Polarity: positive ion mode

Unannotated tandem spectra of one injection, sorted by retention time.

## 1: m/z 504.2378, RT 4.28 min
High, 50-100%: m/z 345.1487	346.1552
Mid, 10-50%: m/z 180.1037	332.1552	457.2396	387.6582	347.0573	263.1460	189.0458	283.8377	328.1827	166.0565	338.1101	418.0550	398.8466	466.8046	157.1060	223.0904	231.0074	228.0646	338.0259	97.0999	270.9250	361.7205	420.1736	496.0893	126.0958	151.0612	159.0302	105.0701	210.1062	443.2160	467.1960	496.7633	131.0899	156.1048

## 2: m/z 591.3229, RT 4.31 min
High, 50-100%: m/z 299.1795	255.1885	591.3192
Mid, 10-50%: m/z 470.2679	466.2414	300.1841	570.1031	466.0997	467.2315	463.3154	403.0468	480.2338	468.2807	161.0973	166.0889	336.1916	247.0919	256.2182	423.2563	445.2546	138.0898	351.1887	452.9939	337.1154	345.1968	543.9099	301.1930	348.1594	358.9136	530.1618	130.0915	337.3822	250.9674	301.1261	422.2504	424.2654

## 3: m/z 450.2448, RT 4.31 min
High, 50-100%: m/z 325.1570
Mid, 10-50%: m/z 326.1591	156.0770	110.0738	448.3005	430.3287	339.0585	358.0846	352.8652	274.9079	404.7106	405.1151	327.0552	180.1018	238.0621	310.1091	336.1223	311.1403	336.9254	370.8936	239.0897	338.2042	403.8622	134.9968	166.0581	126.0904	326.2387	447.8536	340.0230	370.8425	403.1426
Low, 0-10%: m/z 120.0925	158.9624	238.0790	276.1552	293.1058

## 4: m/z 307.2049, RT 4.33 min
High, 50-100%: m/z 122.0976	182.1203
Mid, 10-50%: m/z 164.1091	183.1242	108.0813	123.1057	165.0889	126.0929	107.0751	195.9458	247.1807	248.0690
Low, 0-10%: m/z 165.1167	203.0403	123.0196	257.1531	193.9451	270.9938	217.1062	222.9274	109.0895	147.0860	148.9139	220.1312	244.9256	208.0908	123.0825	169.0671	95.0691	123.9085	220.0810	288.9367	132.0807	150.0917	164.0714	261.0742

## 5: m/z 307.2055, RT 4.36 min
High, 50-100%: m/z 182.1191	122.0977
Mid, 10-50%: m/z 247.1834	160.1137	190.0815	160.0105	231.0952	198.1023	267.0473	165.0925	187.0426	228.0226	123.0946	214.1109	221.0830	270.9151	109.0865	164.1120	166.9312	223.1355	242.1274	137.0580	167.0444	221.9272	208.1310	239.8936	98.0652	218.8663	186.0532	170.0986	135.0824	228.8859	242.0840	121.0891	203.1509	220.1312

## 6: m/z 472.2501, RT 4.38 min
High, 50-100%: m/z 347.1634	287.1407
Mid, 10-50%: m/z 329.1546	412.2275	348.1680	472.2489	330.1379	413.2359	328.1575	180.1040	269.1263	288.1487	273.1311	168.0700	311.1387
Low, 0-10%: m/z 137.0603	346.1549	431.2897	171.0161	126.0916	245.1624	270.1349	395.2141	322.0894	149.1350	339.1729	127.0862	347.1055	424.2179	246.1325	299.1091	345.1572	362.1483	369.0855	373.0379	161.0569

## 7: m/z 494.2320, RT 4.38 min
High, 50-100%: m/z 494.2346
Mid, 10-50%: m/z 414.3435	148.0724	168.1032	369.1604	202.0866
Low, 0-10%: m/z 370.6739	432.8613	392.8281	181.1052	270.7350	366.6768	425.9002	349.9925	400.1313	298.0122	332.8610	202.1339	433.0062	136.0719	377.2163	415.3469	436.6582	282.2773	352.8690	385.1193	422.2036	302.1042	330.1361	413.2591	415.2236	455.0294	291.0990	410.1255	126.0926	133.0316

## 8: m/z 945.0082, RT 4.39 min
High, 50-100%: m/z 945.0165	335.2012	504.7484	696.3956	348.1591
Mid, 10-50%: m/z 125.0721	731.6670	352.8989	609.1299	655.1262	713.0001	853.6112	374.2728	830.7408	362.2202	728.9510	633.2603	328.2332	587.2948	922.6766	224.0729	909.4611	656.1250	697.2204	836.2623	886.6670	105.9614	295.1059	756.1085	850.8224	243.1287	407.1284	700.2664	588.2018	725.7360	266.1245

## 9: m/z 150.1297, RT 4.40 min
High, 50-100%: m/z 135.1052
Mid, 10-50%: m/z 134.0986	150.1298	120.0824	105.0742	116.9352	136.1089	106.0650
Low, 0-10%: m/z 118.0694	134.1187	122.1030	94.0647	135.9419	104.0485	134.9460	108.0821	135.0593	91.0529	148.1083	119.0740	144.0055	137.9168	136.0882	139.1606

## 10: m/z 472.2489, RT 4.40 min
High, 50-100%: m/z 347.1616	287.1433	412.2323	288.1456	266.0985	126.0994
Mid, 10-50%: m/z 260.9167	215.0817	172.0779	325.1361	326.1237	327.1596	430.8534	386.8945	386.0611	147.1173	342.8767	356.0839	312.1275	211.0756	338.9706	290.1423	445.2420	303.0354	334.8865	255.0479	141.1492	363.1223	393.8424	275.1870	305.0099	293.1399	353.1644	430.2814	431.2842	438.1067

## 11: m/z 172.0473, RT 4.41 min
High, 50-100%: m/z 116.9335	134.9440	106.9635	133.0729	135.9457	109.1003	88.9553	152.9629	142.9709	97.9589	132.0578	138.9565
Mid, 10-50%: m/z 132.0015	164.0434	125.9885	128.9522	116.0016	107.0520	90.9751	103.0541	150.0210	154.9581	156.9639	108.0510	139.9624	157.0212	80.9345	132.9031	169.0697	132.9949	159.1155	140.0118	147.9199	167.0367	132.0899	133.9790

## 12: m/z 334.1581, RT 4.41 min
High, 50-100%: m/z 276.8915	281.1516	243.8989	254.1175	269.3255	299.9100	223.1712	202.8985	195.1498	309.8988	126.0958	317.1332	317.9347	177.0227	212.9563	312.9195
Mid, 10-50%: m/z 232.1523	274.1085	168.0981	246.0170	274.8987	276.8137	301.9278	214.9241	278.8920	229.8987	247.0450	303.0320	108.0810	193.0371	234.0465	287.0656	139.0104	230.0405	293.1876	186.0939

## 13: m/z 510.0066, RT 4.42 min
High, 50-100%: m/z 126.0913	371.1185	508.2480	387.1607	438.9068	275.1441	389.1290	431.6820	272.1548	336.1259	334.3877
Mid, 10-50%: m/z 275.1837	439.1612	117.0694	446.9107	127.8607	394.1150	449.4260	486.8506	245.0876	328.0854	453.6931	363.1147	387.9717	404.8307	284.1227	385.1779	467.1530	353.1195	247.1670	384.0226	388.9041	323.1439	334.9229	406.1652	406.9196

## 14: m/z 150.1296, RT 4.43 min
High, 50-100%: m/z 135.1056	134.0982
Mid, 10-50%: m/z 120.0809	136.1081	150.1291
Low, 0-10%: m/z 116.9344	122.0963	134.9431	135.9419	119.0697	107.0860	93.0713	110.9352	133.0890	108.0820	121.0804	92.0584	105.0619	130.9350	91.0586	132.0717	148.1184	110.9792	147.0015

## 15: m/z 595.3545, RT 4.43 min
High, 50-100%: m/z 595.3601	470.2717	471.2811	515.1478	524.2078	375.0587	136.0464	232.1098
Mid, 10-50%: m/z 502.5777	261.1385	346.1910	405.3474	531.1658	479.8152	593.3584	425.1284	182.0948	300.1777	395.0638	472.9997	486.1395	514.1094	345.1791	282.1436	344.1846	498.1583	141.0381	468.2720	451.0391	474.6502	593.3129	479.8500	494.2736	522.2594	539.1213	403.0428

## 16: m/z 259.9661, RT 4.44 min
High, 50-100%: m/z 200.9295	236.9497
Mid, 10-50%: m/z 218.9380	219.9431	133.9790	198.9187	234.9412	216.9359	115.9651	154.9581	163.1219	152.9488	117.0737	259.9660	139.0128	142.9923	168.9222	171.1072	97.9923	194.9858	181.0597	219.9172	152.9309	200.0032	197.0226	201.9359	212.9215	252.9613	118.0706	155.1217	184.9391	230.1824	136.9742	189.0239	134.9437	173.0364

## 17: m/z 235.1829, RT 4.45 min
High, 50-100%: m/z 218.9458	216.9332	199.9244	230.9409	178.9194	164.9597	205.9289	157.9228	200.9500	213.9216	166.0222	158.9724	200.9305	120.0598	151.0074	133.0638	152.9333	152.9579	165.9017	98.9620	148.9892	162.0130	134.9205	157.1010	190.9716	167.0007	151.0441	158.9248
Mid, 10-50%: m/z 168.9222	134.9506	202.0829	170.9640	183.9202	201.9274	213.1103	137.1000

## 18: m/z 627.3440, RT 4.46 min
High, 50-100%: m/z 291.1729
Mid, 10-50%: m/z 293.1843	168.1011	275.1799	273.1655	180.1049	150.0905	276.1785	166.0855	305.1802	329.1063	292.1750	255.1591	437.3821	447.5336	470.1300	593.3362	470.2791	587.6228	486.2712	497.4023	443.1699	184.0984	197.1315	246.1293	450.7517	512.9728	140.1414	489.3921	515.7532	108.0779	225.0720	486.1790	535.3019	610.2258	393.6963

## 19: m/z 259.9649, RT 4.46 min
High, 50-100%: m/z 236.9509	200.9287
Mid, 10-50%: m/z 198.9226	201.9302	194.9176	222.9512	200.9585	97.0469	245.0533	170.0674	212.9233	218.9424	173.9329	123.0151	129.0720	208.0678	252.9585	205.0815	115.9673	254.9585	245.9576	128.9861	135.0847	142.0775	164.9802	147.0594	182.9177	216.9352	196.9101	146.9195	165.9453	215.9992	234.9494	253.9557	101.9480	162.0054

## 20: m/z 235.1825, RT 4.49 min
High, 50-100%: m/z 200.9270	216.9355
Mid, 10-50%: m/z 217.9398	116.9336	168.9309	165.9017	198.9233	136.0742	152.9629	200.9529	158.9273	151.0441	191.9488	226.9240	135.0801	194.9136	151.9455	170.9640	107.0520	109.1024	140.9175	186.9283	199.9188	203.9346	182.9741	97.9923	160.9231	199.9807	193.9534	127.0922	217.0212	209.9524	185.0230	182.9391	166.9287	138.9682

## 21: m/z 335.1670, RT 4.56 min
High, 50-100%: m/z 126.0921	180.1042
Mid, 10-50%: m/z 276.8894	314.1384	222.1496	177.0624	166.0889	262.0559	286.9982	263.9052	300.9051	282.1461	324.1502	246.8761	260.9199	269.9171	272.9301	278.0933	311.9939	135.1194	197.9483	267.9131	265.0833	224.1563	295.1674	307.9051	218.0691	255.0129	294.0436	298.0809	299.1745	319.1494	232.9338	216.9156	312.9165	145.0990

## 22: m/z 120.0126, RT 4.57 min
High, 50-100%: m/z 106.0668
Mid, 10-50%: m/z 103.0582	116.9328	97.9942

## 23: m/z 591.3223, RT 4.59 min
High, 50-100%: m/z 466.2378
Mid, 10-50%: m/z 591.3187	467.2476	589.2932	450.1624	443.0694	572.2435	477.1596	505.1419	303.1671	465.2511	509.8988	491.7292	345.1690	524.7000	506.8222	479.8936	558.3041	327.0421	453.1295	476.9857	531.0328	537.1499	279.2129	441.2950	194.0892	411.1499	137.1000	181.0516	371.1300	275.1705	189.1114	267.2165	512.7745	215.0233	345.1986

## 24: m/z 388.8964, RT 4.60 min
High, 50-100%: m/z 368.8761	371.2742	354.8945	347.9848
Mid, 10-50%: m/z 247.1702	302.7271	339.9753	355.2687	276.8911	336.9088	359.8757	308.9011	326.1560	250.1421	342.1953	126.0952	180.1102	270.9217	331.2363	332.8755	387.1826	161.1352	297.1230	312.8804	347.1463	343.3707	135.1241	273.1948	280.8781	301.9209	374.2707	322.1001	242.9549	323.0008	324.1428	117.0780

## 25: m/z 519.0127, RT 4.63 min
High, 50-100%: m/z 451.4977	499.3057	136.0719	353.1307	347.0796	303.1671
Mid, 10-50%: m/z 431.9260	415.8159	507.5126	271.9906	374.8930	420.1532	316.9702	380.3265	392.8714	442.5002	433.6774	243.2063	408.0887	472.2295	500.7902	203.1084	313.2748	348.1631	343.1753	373.2623	480.4998	173.0619	279.1563	311.1789	390.0796	463.9753	202.0914	368.9708	427.8410	273.0748

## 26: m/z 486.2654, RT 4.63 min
High, 50-100%: m/z 361.1787	486.2654
Mid, 10-50%: m/z 362.1841	180.1022	140.1103	346.1561	345.1463	359.1689	426.2423	301.1566
Low, 0-10%: m/z 412.3217	182.0821	428.8533	329.1585	468.2602	430.3378	286.1310	347.1628	294.8988	166.0862	303.1733	105.0701	343.1689	304.1811	383.2965	332.1454	342.1585	398.8505	378.8105	360.1716	363.1781	446.8560	136.0808	302.1420	451.1955	270.1361

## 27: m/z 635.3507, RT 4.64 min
High, 50-100%: m/z 331.1656	327.1751
Mid, 10-50%: m/z 332.1732	202.0890	635.3508	148.0724	400.9001	454.8553	545.6379	464.5327	610.8601	301.1551	507.3046	567.7676	452.2445	350.1154	492.4302	99.0451	149.0718	271.1510	291.1659	321.1043	107.9724	257.1722	203.0920	176.0918	262.1719	406.0890	509.3013	525.5026	137.0254	206.0849
Low, 0-10%: m/z 107.0562	480.9754	232.9626	338.1576

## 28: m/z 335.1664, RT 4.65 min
High, 50-100%: m/z 210.1149	276.8988	287.1187
Mid, 10-50%: m/z 242.2133	294.9063	214.9172	306.1197	272.0432	314.9417	281.1683	326.9436	292.1016	236.1263	313.9168	256.1551	140.1461	269.1072	314.0644	207.0499	296.9069	245.2154	273.8911	283.0637	284.0556	301.1487	107.0767	245.0159	292.9037	218.0544	238.0569	330.9274	278.9236	333.1152	254.8858	260.9235	279.1131

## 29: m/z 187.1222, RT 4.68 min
High, 50-100%: m/z 98.9570	134.9858	164.9623	126.9701
Mid, 10-50%: m/z 143.9872	122.9467	160.9092	169.9273	181.0222	100.9917	134.9460	134.0965	140.9624	108.0655	108.9611	117.9344	152.9505	159.0929	116.9725	176.9353	99.0649

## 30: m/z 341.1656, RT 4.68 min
High, 50-100%: m/z 210.1142	180.1030	240.0538
Mid, 10-50%: m/z 222.0444	299.9057	258.0664	242.0685	226.0404	266.9693	270.9380	276.9130	330.8850	246.1262	233.1449	308.8953	228.0676	295.8996	296.9240	211.1172	267.0733	287.1060	287.2308	301.1544	132.9995	265.1676	107.0870	134.0689	206.0439	325.0966	307.1547	310.1792	253.0684	166.0878	270.1165	270.1982	302.8934
